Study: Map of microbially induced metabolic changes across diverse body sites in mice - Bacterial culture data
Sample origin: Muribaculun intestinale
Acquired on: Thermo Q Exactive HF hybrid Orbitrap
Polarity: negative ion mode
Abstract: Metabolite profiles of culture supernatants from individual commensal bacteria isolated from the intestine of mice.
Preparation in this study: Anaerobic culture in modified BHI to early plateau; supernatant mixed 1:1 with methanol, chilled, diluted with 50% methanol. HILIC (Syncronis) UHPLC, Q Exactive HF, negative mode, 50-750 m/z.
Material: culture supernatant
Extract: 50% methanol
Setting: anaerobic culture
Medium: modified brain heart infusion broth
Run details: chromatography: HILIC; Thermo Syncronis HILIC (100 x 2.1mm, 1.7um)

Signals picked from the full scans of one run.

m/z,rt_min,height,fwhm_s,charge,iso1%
257.149,1.62,1.2e4,16,-,-
68.014,1.63,6.9e4,24,-,-
237.978,1.63,3.3e4,5,-,-
146.927,1.65,1.9e4,10,-,-
100.926,1.65,1.6e4,3,-,-
241.118,1.66,6.9e4,8,-,-
184.097,1.66,6.6e4,6,1,8
269.916,1.66,1.9e4,5,-,-
202.108,1.66,1.9e4,10,-,-
115.897,1.66,1.8e4,11,-,-
309.999,1.66,1.7e4,4,-,-
117.042,1.67,2.8e4,2,-,-
144.066,1.67,2.7e4,8,-,-
184.061,1.67,2.3e4,23,1,15
172.007,1.68,5.7e4,5,-,-
268.025,1.68,1.9e4,5,-,-
101.006,1.68,1.4e4,5,-,-
279.856,1.71,6.7e4,8,-,-
117.045,1.71,2.1e4,3,-,-
173.828,1.71,1.2e4,4,-,-
167.836,1.72,8.8e4,10,-,-
169.833,1.72,8.8e4,8,-,-
277.859,1.72,6.5e4,6,-,-
271.931,1.72,3.8e4,6,1,15
169.834,1.72,3.6e4,7,-,-
100.952,1.72,3.3e4,7,-,-
171.831,1.72,3.0e4,13,-,-
116.035,1.72,2.9e4,14,-,-
171.830,1.72,2.2e4,8,-,-
281.853,1.72,1.9e4,6,-,-
117.010,1.73,4.7e4,2,-,-
116.681,1.73,1.6e4,4,-,-
241.883,1.73,1.6e4,9,-,-
117.027,1.75,5.5e4,9,-,-
259.031,1.75,1.4e4,18,-,-
117.924,1.75,1.1e4,2,-,-
98.949,1.75,1.1e4,8,-,-
117.043,1.76,1.1e5,2,-,-
288.964,1.76,3.7e4,17,1,8
100.914,1.76,3.5e4,6,-,-
73.017,1.76,2.2e4,7,-,-
216.884,1.76,1.7e4,4,-,-
116.714,1.76,1.6e4,6,-,-
273.977,1.76,1.5e4,6,-,-
117.030,1.77,5.4e4,4,-,-
117.009,1.77,5.2e4,2,-,-
116.681,1.77,3.7e4,3,-,-
117.358,1.77,3.4e4,9,-,-
215.936,1.77,1.9e4,19,-,-
88.988,1.77,1.1e4,9,-,-
117.011,1.78,5.9e4,6,-,-
117.045,1.78,5.5e4,2,-,-
155.939,1.78,3.2e4,10,-,-
232.931,1.78,2.5e4,16,-,-
215.037,1.78,2.1e4,29,-,-
200.941,1.78,1.7e4,6,-,-
128.928,1.78,1.5e4,9,-,-
117.025,1.79,7.6e4,12,-,-
218.948,1.79,6.6e4,14,-,-
296.966,1.79,6.2e4,16,1,5
116.992,1.79,5.4e4,2,-,-
117.008,1.79,4.7e4,4,3,15
117.008,1.80,4.9e4,4,3,14
345.092,1.80,2.2e4,12,-,-
216.884,1.80,2.1e4,11,-,-
229.936,1.80,1.5e4,9,-,-
154.943,1.80,1.3e4,11,-,-
100.926,1.80,1.2e4,5,-,-
198.933,1.81,3.9e4,14,-,-
116.681,1.81,3.1e4,5,-,-
96.960,1.81,1.9e4,8,-,-
74.033,1.82,7.9e4,5,1,11
117.029,1.82,6.0e4,4,-,-
117.010,1.82,5.6e4,4,-,-
117.008,1.82,4.8e4,2,3,15
257.946,1.82,2.4e4,19,-,-
116.714,1.82,2.0e4,4,-,-
116.688,1.82,1.6e4,7,-,-
117.324,1.82,1.6e4,6,-,-
215.952,1.82,1.1e4,4,-,-
73.041,1.83,2.4e4,9,-,-
227.012,1.83,1.7e4,7,-,-
100.925,1.83,1.4e4,7,-,-
258.030,1.84,6.1e4,17,-,-
333.962,1.84,2.2e4,16,-,-
117.351,1.84,1.6e4,9,-,-
124.954,1.84,1.6e4,16,-,-
317.967,1.85,5.8e4,14,-,-
235.045,1.85,3.9e4,13,-,-
73.018,1.85,2.5e4,13,-,-
73.041,1.85,1.9e4,11,-,-
116.688,1.85,1.9e4,3,-,-
174.977,1.85,1.8e4,31,-,-
109.933,1.86,1.8e4,22,-,-
238.925,1.86,1.4e4,16,-,-
356.951,1.86,1.3e4,15,-,-
100.952,1.87,3.0e4,8,-,-
146.927,1.88,1.8e4,16,-,-
117.029,1.89,6.2e4,6,-,-
116.992,1.89,5.0e4,4,3,20
